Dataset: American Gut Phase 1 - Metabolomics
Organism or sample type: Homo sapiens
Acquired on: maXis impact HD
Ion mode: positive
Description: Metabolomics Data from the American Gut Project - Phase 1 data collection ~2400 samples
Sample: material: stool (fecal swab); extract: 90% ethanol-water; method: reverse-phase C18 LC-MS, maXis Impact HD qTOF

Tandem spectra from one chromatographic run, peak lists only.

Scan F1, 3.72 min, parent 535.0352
183.953, 8.2; 188.075, 12.4; 201.964, 4.6; 221.145, 4.3; 224.142, 3.9; 244.125, 4.2; 278.986, 8.4; 293.959, 5.0; 300.995, 8.4; 301.984, 6.4; 302.990, 52.9; 303.992, 4.3; 319.995, 6.2; 348.975, 28.4; 532.331, 4.8; 533.054, 5.4; 533.293, 4.1; 535.035, 100.0

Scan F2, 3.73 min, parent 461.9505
80.056, 39.7; 85.026, 10.6; 89.061, 100.0; 102.071, 59.3; 103.040, 37.1; 124.081, 16.3; 133.086, 87.7; 146.094, 25.3; 155.096, 22.2; 168.106, 15.4; 177.112, 34.3; 188.104, 24.4; 199.129, 34.5; 221.138, 29.3; 239.153, 11.3; 241.147, 10.4; 254.150, 14.9; 353.139, 12.1

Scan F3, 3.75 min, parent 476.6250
80.055, 19.6; 87.043, 13.5; 89.061, 94.1; 102.068, 29.6; 103.040, 15.2; 111.073, 21.0; 131.071, 21.9; 133.086, 100.0; 134.090, 13.2; 146.092, 11.9; 155.101, 40.2; 168.106, 11.7; 173.076, 14.3; 177.114, 96.1; 199.123, 11.3; 221.141, 46.2; 243.148, 11.2; 474.224, 11.7

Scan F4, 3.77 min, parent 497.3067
80.055, 27.9; 87.042, 8.4; 89.061, 100.0; 90.062, 9.3; 102.071, 22.5; 107.072, 9.0; 124.081, 11.4; 133.087, 49.8; 144.083, 19.0; 146.092, 23.5; 155.099, 17.8; 166.092, 25.4; 177.115, 44.6; 178.122, 7.9; 190.121, 9.3; 199.128, 26.2; 204.777, 7.7; 221.136, 18.2

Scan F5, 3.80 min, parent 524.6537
89.060, 61.0; 103.041, 9.9; 117.091, 22.4; 124.081, 14.5; 133.087, 100.0; 146.098, 13.5; 166.091, 35.0; 175.097, 10.0; 177.112, 69.7; 188.108, 18.9; 199.129, 15.8; 206.777, 10.9; 210.119, 13.2; 221.142, 17.9; 232.130, 12.9; 265.163, 15.4; 322.144, 8.6; 520.962, 12.2

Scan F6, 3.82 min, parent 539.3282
89.061, 72.2; 122.066, 12.7; 133.087, 100.0; 144.078, 18.8; 166.086, 16.5; 173.120, 13.1; 177.113, 64.4; 188.103, 32.3; 190.122, 15.4; 199.097, 16.7; 215.127, 18.8; 221.139, 25.7; 232.133, 12.2; 240.111, 12.9; 243.150, 15.4; 254.144, 28.1; 533.985, 16.2; 535.311, 16.2

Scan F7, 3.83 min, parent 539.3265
80.056, 10.3; 87.045, 18.9; 89.060, 100.0; 124.080, 15.8; 133.086, 98.5; 168.107, 13.2; 175.096, 13.0; 177.110, 58.9; 188.101, 9.0; 199.128, 30.2; 219.124, 10.9; 221.137, 14.2; 222.139, 9.0; 232.131, 18.4; 243.152, 25.6; 254.147, 21.2; 276.158, 11.7; 535.650, 10.9

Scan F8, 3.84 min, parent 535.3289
87.044, 12.8; 89.061, 100.0; 102.069, 33.0; 103.042, 13.4; 117.093, 11.4; 124.081, 29.2; 133.087, 95.1; 142.094, 9.1; 155.100, 54.2; 166.094, 11.1; 168.109, 9.8; 177.113, 82.6; 188.105, 9.6; 199.128, 24.4; 221.141, 43.8; 243.149, 17.2; 265.163, 13.4; 532.627, 17.4

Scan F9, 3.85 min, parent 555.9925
87.046, 14.7; 89.061, 61.0; 133.087, 100.0; 144.078, 20.9; 146.097, 12.4; 155.099, 14.9; 166.092, 30.9; 177.064, 12.2; 177.113, 64.7; 188.104, 39.0; 195.093, 14.9; 199.128, 12.8; 207.058, 14.9; 210.116, 26.8; 221.140, 24.6; 254.145, 13.5; 265.168, 17.9; 549.985, 12.1

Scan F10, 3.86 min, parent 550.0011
80.056, 11.1; 87.046, 16.3; 89.060, 85.7; 95.050, 9.5; 103.040, 10.9; 124.081, 35.8; 133.088, 100.0; 144.077, 8.5; 146.094, 15.8; 155.096, 19.6; 168.106, 9.8; 175.095, 11.1; 177.113, 95.2; 178.116, 10.6; 199.127, 12.3; 221.141, 16.9; 276.157, 8.4; 547.294, 14.6

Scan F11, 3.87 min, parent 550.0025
80.055, 19.1; 89.061, 100.0; 103.040, 30.7; 124.083, 55.5; 133.085, 84.2; 146.095, 41.5; 149.033, 14.0; 155.099, 23.3; 173.077, 25.1; 177.115, 74.3; 199.129, 31.9; 206.174, 15.2; 221.123, 15.2; 221.145, 29.5; 297.159, 23.6; 503.307, 14.6; 525.292, 14.3; 547.635, 19.7

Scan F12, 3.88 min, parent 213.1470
123.114, 7.1; 125.985, 7.9; 127.111, 7.4; 133.088, 12.2; 140.050, 6.6; 177.911, 4.6; 180.019, 6.1; 213.147, 100.0

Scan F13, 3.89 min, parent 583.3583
80.056, 23.3; 87.045, 21.2; 89.061, 100.0; 102.068, 20.2; 133.087, 81.8; 134.091, 16.1; 146.094, 25.1; 155.101, 34.4; 166.089, 19.8; 177.114, 46.3; 185.127, 12.9; 188.102, 18.2; 199.129, 13.4; 210.115, 17.8; 221.142, 15.7; 254.139, 12.5; 265.166, 13.4; 283.163, 14.6

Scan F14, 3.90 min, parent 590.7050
89.060, 44.5; 124.081, 24.7; 133.087, 100.0; 134.092, 21.2; 155.097, 19.5; 159.105, 22.6; 177.114, 82.9; 188.101, 22.9; 210.118, 21.6; 221.137, 36.0; 232.111, 15.4; 243.159, 24.7; 254.144, 29.1; 276.159, 23.3; 295.343, 19.9; 300.361, 19.9; 317.192, 17.8; 353.220, 24.7

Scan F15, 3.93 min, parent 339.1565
86.098, 7.5; 111.094, 6.1; 131.055, 10.1; 142.078, 8.4; 151.977, 8.4; 160.081, 8.4; 200.131, 8.1; 210.899, 9.8; 217.099, 8.9; 225.057, 9.2; 231.176, 5.9; 251.152, 7.3; 254.123, 8.4; 278.918, 7.8; 290.193, 6.4; 298.061, 7.0; 337.167, 12.0; 339.157, 100.0

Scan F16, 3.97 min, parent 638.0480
80.059, 15.3; 87.044, 18.7; 89.061, 100.0; 131.069, 14.8; 133.088, 92.6; 166.092, 23.0; 175.098, 15.1; 177.119, 24.3; 188.101, 15.6; 199.124, 28.9; 243.160, 15.3; 334.209, 13.0; 442.915, 15.3; 457.252, 12.0; 491.278, 13.3; 571.172, 13.8; 635.359, 13.5; 635.671, 15.6

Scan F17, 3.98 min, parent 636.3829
87.046, 20.1; 89.061, 61.0; 102.069, 22.4; 103.039, 16.2; 133.086, 100.0; 134.094, 17.5; 173.086, 17.9; 177.116, 67.9; 199.126, 19.2; 200.138, 15.6; 210.117, 26.0; 216.750, 17.5; 221.139, 16.6; 265.170, 17.2; 351.215, 14.9; 416.904, 16.6; 598.298, 15.3; 633.708, 17.5

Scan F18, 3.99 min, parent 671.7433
87.046, 23.4; 89.061, 100.0; 115.068, 14.4; 133.084, 49.1; 134.089, 22.3; 177.112, 17.2; 190.119, 15.1; 221.140, 29.2; 275.180, 14.8; 295.712, 13.7; 303.211, 15.1; 317.707, 14.8; 320.193, 27.1; 385.975, 14.4; 643.014, 14.8; 664.079, 16.8; 670.143, 14.1; 671.740, 39.9

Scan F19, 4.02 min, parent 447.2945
87.100, 3.9; 103.040, 4.0; 151.102, 3.8; 161.012, 3.8; 185.108, 3.9; 201.121, 5.1; 240.988, 5.1; 277.212, 3.8; 309.172, 5.1; 351.075, 4.5; 353.272, 4.0; 399.001, 6.5; 399.130, 3.9; 428.323, 15.8; 429.319, 7.3; 432.136, 3.9; 445.242, 7.6; 447.297, 100.0

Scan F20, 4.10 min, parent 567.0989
80.055, 19.7; 87.046, 25.8; 89.061, 69.6; 102.068, 47.2; 124.081, 20.4; 133.088, 100.0; 146.094, 19.4; 155.103, 27.1; 177.115, 37.1; 199.128, 50.8; 221.136, 20.1; 235.794, 16.1; 243.153, 33.4; 265.172, 32.1; 328.853, 15.7; 406.233, 15.4; 565.278, 19.1; 565.316, 24.7

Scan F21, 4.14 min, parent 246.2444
124.089, 15.4; 181.098, 6.3; 200.168, 4.3; 207.019, 4.3; 227.137, 4.5; 228.229, 14.3; 240.956, 4.1; 246.246, 100.0

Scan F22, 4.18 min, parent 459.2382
205.095, 12.0; 211.112, 18.2; 215.146, 14.0; 217.079, 16.6; 219.095, 12.7; 231.102, 27.0; 243.141, 15.9; 303.183, 12.0; 327.159, 28.9; 345.179, 16.6; 353.213, 12.0; 405.217, 27.9; 423.219, 31.2; 439.212, 43.5; 441.233, 21.1; 442.234, 27.6; 457.269, 20.8; 459.242, 100.0

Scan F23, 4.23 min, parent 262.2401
83.080, 12.7; 123.082, 9.0; 131.080, 5.3; 147.001, 6.4; 164.057, 9.7; 195.969, 7.0; 209.158, 9.7; 211.124, 6.7; 213.108, 6.7; 214.217, 18.4; 215.221, 10.0; 218.215, 13.4; 232.926, 12.0; 262.242, 100.0

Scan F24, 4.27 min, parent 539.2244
79.060, 9.0; 89.064, 7.0; 115.079, 7.7; 120.081, 8.5; 133.087, 10.0; 143.064, 7.0; 156.997, 7.1; 175.103, 7.3; 187.139, 7.5; 204.104, 6.8; 246.153, 9.0; 393.207, 8.1; 464.988, 7.5; 471.814, 8.6; 479.198, 10.2; 519.252, 7.1; 536.295, 9.4; 539.226, 100.0

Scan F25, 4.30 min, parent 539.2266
80.055, 6.0; 81.074, 5.1; 86.095, 5.0; 133.087, 6.3; 144.076, 6.3; 226.017, 5.1; 243.150, 7.6; 325.689, 7.2; 345.876, 4.8; 480.085, 5.3; 480.212, 7.6; 526.291, 5.0; 530.345, 5.6; 531.771, 5.1; 536.224, 10.9; 536.330, 9.4; 537.325, 6.7; 539.228, 100.0

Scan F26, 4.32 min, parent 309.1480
79.056, 8.7; 88.951, 7.4; 100.992, 8.7; 131.055, 9.3; 142.066, 8.4; 158.017, 8.7; 164.022, 9.9; 177.070, 13.3; 181.160, 7.7; 182.153, 14.2; 210.148, 12.4; 265.940, 8.7; 267.105, 10.5; 281.114, 8.4; 304.147, 8.1; 307.016, 9.9; 307.254, 10.2; 309.145, 100.0

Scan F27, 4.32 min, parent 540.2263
89.062, 100.0; 95.084, 54.9; 116.075, 54.9; 146.092, 47.6; 150.057, 41.5; 155.100, 36.6; 177.113, 40.2; 185.092, 36.6; 207.014, 36.6; 210.117, 35.4; 216.980, 35.4; 221.143, 37.8; 309.161, 74.4; 316.154, 40.2; 322.973, 40.2; 331.170, 40.2; 379.169, 37.8; 461.167, 40.2

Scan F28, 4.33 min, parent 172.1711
111.115, 8.1; 149.946, 8.4; 150.013, 14.2; 154.941, 5.5; 167.022, 10.4; 168.843, 6.1; 172.170, 100.0

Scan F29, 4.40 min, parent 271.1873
129.069, 7.3; 151.940, 10.5; 169.122, 7.0; 180.896, 10.2; 193.126, 6.1; 204.932, 6.4; 237.063, 6.7; 241.991, 5.8; 247.915, 12.0; 249.137, 7.0; 251.202, 7.6; 252.152, 8.2; 271.188, 100.0

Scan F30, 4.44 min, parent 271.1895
81.073, 6.5; 92.055, 9.4; 133.071, 11.6; 196.073, 5.1; 224.906, 6.5; 226.060, 10.2; 230.249, 13.9; 235.161, 7.1; 271.186, 100.0

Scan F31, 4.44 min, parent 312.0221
80.947, 9.2; 113.096, 6.3; 119.090, 8.1; 176.975, 8.4; 180.166, 8.4; 196.078, 11.8; 213.112, 6.9; 225.121, 10.4; 230.037, 93.4; 231.045, 100.0; 232.039, 25.7; 233.042, 14.1; 266.015, 22.2; 267.021, 10.7; 268.000, 18.7; 294.008, 21.0; 294.229, 8.1; 310.173, 7.2

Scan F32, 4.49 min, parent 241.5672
85.100, 10.9; 97.066, 10.9; 101.007, 19.0; 101.120, 10.9; 114.038, 12.8; 120.042, 12.4; 142.037, 13.6; 142.072, 31.0; 144.063, 10.5; 165.053, 14.0; 174.081, 11.6; 188.074, 71.3; 190.034, 100.0; 191.039, 11.2; 205.045, 11.6; 207.145, 11.6; 211.094, 17.4; 224.021, 10.5

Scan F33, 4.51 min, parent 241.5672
101.005, 79.2; 109.098, 22.6; 116.013, 30.2; 119.020, 40.3; 132.007, 22.0; 142.034, 21.4; 142.073, 42.8; 155.034, 24.5; 173.074, 39.6; 175.074, 22.0; 184.075, 51.6; 188.041, 23.9; 188.080, 40.9; 190.033, 100.0; 191.031, 24.5; 212.154, 23.3; 215.040, 23.9; 223.169, 36.5

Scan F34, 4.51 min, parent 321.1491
86.096, 9.1; 95.133, 7.5; 105.069, 8.5; 145.063, 7.5; 169.006, 9.1; 171.137, 8.8; 177.098, 11.7; 191.041, 9.1; 215.085, 6.2; 247.119, 5.2; 283.061, 5.5; 303.146, 15.0; 312.940, 12.1; 321.149, 100.0

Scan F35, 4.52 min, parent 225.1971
97.101, 5.3; 100.110, 7.5; 113.962, 10.9; 155.976, 8.1; 167.017, 5.6; 185.868, 8.4; 200.970, 7.8; 202.931, 6.2; 207.055, 7.2; 223.060, 11.2; 225.200, 100.0

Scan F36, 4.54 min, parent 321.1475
82.065, 7.7; 138.068, 10.4; 159.036, 9.8; 165.861, 10.1; 199.115, 9.1; 213.009, 7.4; 214.976, 10.1; 233.042, 6.7; 233.123, 10.8; 233.924, 15.8; 263.159, 18.2; 277.158, 9.4; 278.145, 7.7; 281.070, 7.7; 282.743, 13.5; 290.006, 8.8; 317.096, 7.4; 321.147, 100.0

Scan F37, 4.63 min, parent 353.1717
97.099, 10.4; 117.074, 11.8; 125.023, 6.5; 132.105, 8.0; 171.142, 10.9; 172.960, 12.7; 177.123, 9.8; 211.039, 6.8; 229.169, 9.5; 273.124, 8.6; 287.817, 6.5; 310.861, 7.4; 317.972, 13.0; 335.276, 13.3; 351.026, 9.8; 351.172, 7.1; 351.244, 7.4; 353.174, 100.0

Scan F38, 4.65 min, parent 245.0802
159.069, 100.0; 160.073, 19.7; 172.077, 58.7; 172.156, 5.5; 173.085, 7.9; 201.162, 5.6; 241.998, 7.2

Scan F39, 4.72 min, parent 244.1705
81.071, 8.5; 85.101, 7.5; 137.962, 6.3; 155.015, 9.7; 157.098, 7.5; 159.069, 5.6; 159.119, 9.1; 160.081, 11.6; 161.072, 16.6; 165.007, 6.9; 169.103, 6.0; 172.072, 16.6; 178.950, 11.0; 179.200, 7.5; 191.033, 10.7; 203.068, 6.0; 212.930, 6.6; 244.172, 100.0

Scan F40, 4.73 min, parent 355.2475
86.098, 5.3; 90.978, 4.2; 99.987, 5.2; 101.941, 5.0; 125.991, 6.7; 143.079, 4.0; 145.013, 5.3; 163.113, 6.2; 167.066, 4.3; 185.028, 11.3; 196.131, 5.5; 200.998, 5.8; 205.034, 4.2; 209.166, 8.3; 293.107, 5.0; 322.991, 4.2; 353.184, 6.8; 355.246, 100.0

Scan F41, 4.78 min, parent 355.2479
98.987, 8.4; 111.080, 8.4; 144.989, 8.4; 149.130, 9.2; 165.127, 6.1; 179.007, 6.3; 191.095, 10.8; 231.117, 6.8; 243.214, 5.8; 275.166, 5.5; 283.060, 6.6; 284.996, 8.4; 301.946, 5.8; 302.929, 6.3; 331.303, 6.3; 342.860, 9.5; 350.001, 8.7; 355.248, 100.0

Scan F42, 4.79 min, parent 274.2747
106.087, 4.6; 176.942, 2.5; 178.924, 2.1; 182.082, 3.1; 197.155, 2.6; 226.935, 2.0; 231.949, 2.8; 252.148, 3.2; 256.264, 4.7; 257.253, 2.8; 274.276, 100.0

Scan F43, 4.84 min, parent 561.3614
133.087, 12.0; 152.055, 10.7; 155.101, 10.7; 201.146, 9.7; 209.094, 10.0; 214.063, 12.7; 246.183, 9.0; 264.908, 10.7; 276.156, 12.3; 288.907, 9.0; 318.733, 11.3; 382.958, 9.3; 461.234, 12.0; 478.227, 12.0; 500.684, 14.7; 514.995, 10.7; 559.310, 10.7; 561.362, 100.0

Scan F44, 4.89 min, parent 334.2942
86.100, 3.6; 100.081, 5.5; 122.105, 3.3; 123.122, 3.6; 130.100, 3.4; 134.059, 14.0; 139.125, 5.8; 168.077, 3.4; 177.173, 3.2; 203.043, 3.3; 211.203, 4.3; 224.159, 3.6; 242.247, 12.2; 243.254, 6.8; 279.235, 8.3; 286.272, 5.8; 298.708, 5.2; 334.298, 100.0

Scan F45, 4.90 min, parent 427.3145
143.142, 4.2; 171.138, 100.0; 192.891, 4.8; 211.835, 5.8; 216.079, 4.8; 221.141, 4.5; 241.179, 4.5; 275.930, 5.4; 291.197, 4.8; 303.215, 5.4; 321.670, 4.5; 343.084, 4.3; 394.663, 4.5; 398.174, 6.0; 409.270, 8.2; 409.295, 10.0; 419.149, 4.6; 425.219, 9.9

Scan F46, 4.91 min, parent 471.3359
89.060, 4.2; 90.061, 3.0; 93.899, 2.6; 127.113, 3.3; 133.089, 4.0; 171.053, 3.5; 171.139, 100.0; 172.144, 15.1; 177.114, 3.1; 225.004, 3.4; 239.156, 2.6; 290.170, 2.9; 409.161, 3.0; 412.898, 4.3; 448.171, 2.9; 453.305, 16.4; 454.310, 6.8; 469.199, 2.9

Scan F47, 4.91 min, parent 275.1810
119.084, 22.5; 128.068, 30.8; 129.069, 21.0; 130.999, 19.5; 138.034, 25.6; 159.070, 100.0; 172.074, 55.6; 183.917, 18.8; 186.092, 48.1; 187.096, 22.5; 198.085, 32.3; 253.081, 28.6; 253.256, 21.8; 256.165, 25.6; 256.262, 39.1; 257.264, 43.6; 273.072, 27.1; 275.183, 66.1

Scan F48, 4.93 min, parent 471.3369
87.046, 2.5; 89.060, 6.2; 133.085, 5.2; 147.118, 2.7; 171.139, 100.0; 172.140, 15.4; 210.123, 3.4; 215.176, 3.2; 299.218, 2.6; 318.059, 2.2; 385.149, 2.4; 385.181, 2.4; 413.161, 2.8; 453.308, 22.1; 453.354, 2.4; 455.308, 2.6; 469.205, 3.2; 471.340, 6.1

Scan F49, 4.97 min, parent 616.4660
117.094, 34.4; 145.102, 31.8; 173.079, 35.7; 206.965, 38.8; 210.920, 34.4; 212.921, 37.6; 233.178, 30.6; 287.949, 46.5; 321.150, 34.4; 413.998, 35.0; 415.735, 38.2; 476.000, 31.8; 477.984, 37.6; 539.998, 42.0; 586.186, 31.2; 599.442, 53.5; 614.417, 33.1; 616.469, 100.0

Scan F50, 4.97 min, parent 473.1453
86.097, 20.6; 149.028, 19.3; 171.141, 87.5; 172.142, 21.1; 193.053, 19.3; 221.081, 43.9; 237.078, 27.8; 343.136, 18.4; 385.089, 18.4; 387.099, 17.9; 406.222, 18.8; 412.127, 22.4; 429.118, 35.9; 429.167, 17.9; 430.120, 32.7; 470.330, 26.9; 471.339, 22.4; 473.142, 100.0

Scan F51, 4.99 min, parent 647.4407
80.055, 4.7; 89.060, 13.2; 133.084, 9.2; 161.125, 5.2; 171.141, 100.0; 172.142, 10.6; 173.060, 4.1; 297.684, 4.7; 314.167, 6.8; 368.976, 4.2; 375.891, 5.1; 443.747, 4.5; 525.848, 4.7; 538.387, 4.2; 629.407, 13.0; 630.416, 5.7; 644.026, 10.5; 647.445, 28.0

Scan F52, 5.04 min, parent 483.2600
109.107, 14.4; 129.101, 12.0; 251.197, 13.1; 313.236, 11.0; 350.149, 11.0; 379.138, 12.7; 380.181, 11.3; 421.198, 12.7; 424.182, 11.0; 424.230, 17.5; 425.127, 11.3; 444.185, 11.7; 451.761, 11.3; 469.083, 18.2; 481.206, 20.3; 481.269, 15.1; 481.299, 11.7; 483.255, 100.0

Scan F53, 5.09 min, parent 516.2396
133.088, 14.0; 143.036, 17.4; 237.095, 14.0; 238.105, 15.4; 265.087, 21.5; 291.103, 14.7; 306.130, 22.2; 307.151, 14.3; 337.150, 15.0; 338.159, 41.0; 347.121, 13.6; 351.218, 13.0; 380.202, 100.0; 381.209, 16.0; 406.183, 34.1; 407.188, 21.5; 428.197, 18.8; 516.239, 70.0

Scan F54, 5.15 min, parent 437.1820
95.084, 19.2; 124.113, 22.3; 219.126, 22.3; 355.140, 19.7; 367.071, 23.8; 384.996, 19.2; 391.052, 24.9; 391.142, 19.2; 407.120, 25.4; 409.161, 58.1; 412.125, 61.1; 414.164, 63.8; 416.187, 25.4; 430.140, 100.0; 431.130, 29.0; 433.024, 24.9; 433.135, 31.6; 435.314, 20.7

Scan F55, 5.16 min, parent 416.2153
107.086, 5.0; 119.086, 100.0; 120.091, 16.2; 135.081, 12.9; 221.153, 3.2; 281.140, 3.1; 355.128, 2.9; 391.144, 8.4; 409.162, 5.7

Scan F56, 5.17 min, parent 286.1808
117.070, 4.2; 119.088, 3.5; 121.099, 3.2; 127.060, 3.9; 141.851, 4.1; 143.073, 3.2; 166.065, 4.8; 167.073, 3.3; 171.065, 5.8; 183.070, 17.3; 184.077, 35.0; 186.059, 11.9; 186.098, 5.7; 198.094, 28.9; 208.188, 3.2; 269.179, 4.8; 283.087, 3.3; 286.179, 100.0

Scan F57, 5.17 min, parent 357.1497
117.069, 4.5; 133.112, 8.7; 151.075, 4.7; 151.150, 5.8; 152.986, 4.0; 161.104, 10.8; 265.242, 5.6; 293.136, 4.0; 299.004, 4.7; 300.141, 5.8; 303.153, 6.3; 332.197, 6.7; 333.197, 4.9; 337.115, 5.4; 337.281, 5.2; 340.246, 6.5; 355.254, 13.2; 357.147, 100.0

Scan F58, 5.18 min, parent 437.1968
125.140, 2.6; 222.973, 3.7; 272.997, 3.0; 277.011, 2.8; 357.146, 2.8; 391.151, 4.7; 405.165, 3.5; 406.180, 2.7; 407.125, 4.6; 407.156, 3.5; 409.162, 4.7; 414.159, 7.4; 415.162, 3.3; 420.185, 3.1; 424.178, 3.3; 430.137, 10.1; 435.231, 3.8; 437.194, 100.0

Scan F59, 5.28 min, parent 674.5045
105.066, 12.3; 117.091, 32.2; 131.062, 14.6; 138.058, 12.6; 166.096, 20.3; 175.129, 12.6; 177.113, 12.6; 335.153, 13.8; 357.146, 31.8; 358.138, 19.5; 372.815, 13.8; 489.329, 14.2; 546.311, 14.6; 603.358, 17.6; 657.482, 38.3; 671.357, 16.1; 671.423, 15.3; 674.498, 100.0

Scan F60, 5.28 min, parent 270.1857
115.056, 1.8; 133.102, 3.9; 135.987, 2.5; 159.064, 2.8; 160.077, 3.0; 168.081, 5.0; 172.078, 2.2; 177.046, 2.6; 182.060, 2.3; 184.077, 10.6; 185.086, 5.2; 186.092, 6.3; 198.097, 3.1; 199.104, 3.7; 224.106, 1.9; 224.141, 2.1; 254.254, 2.8; 270.187, 100.0
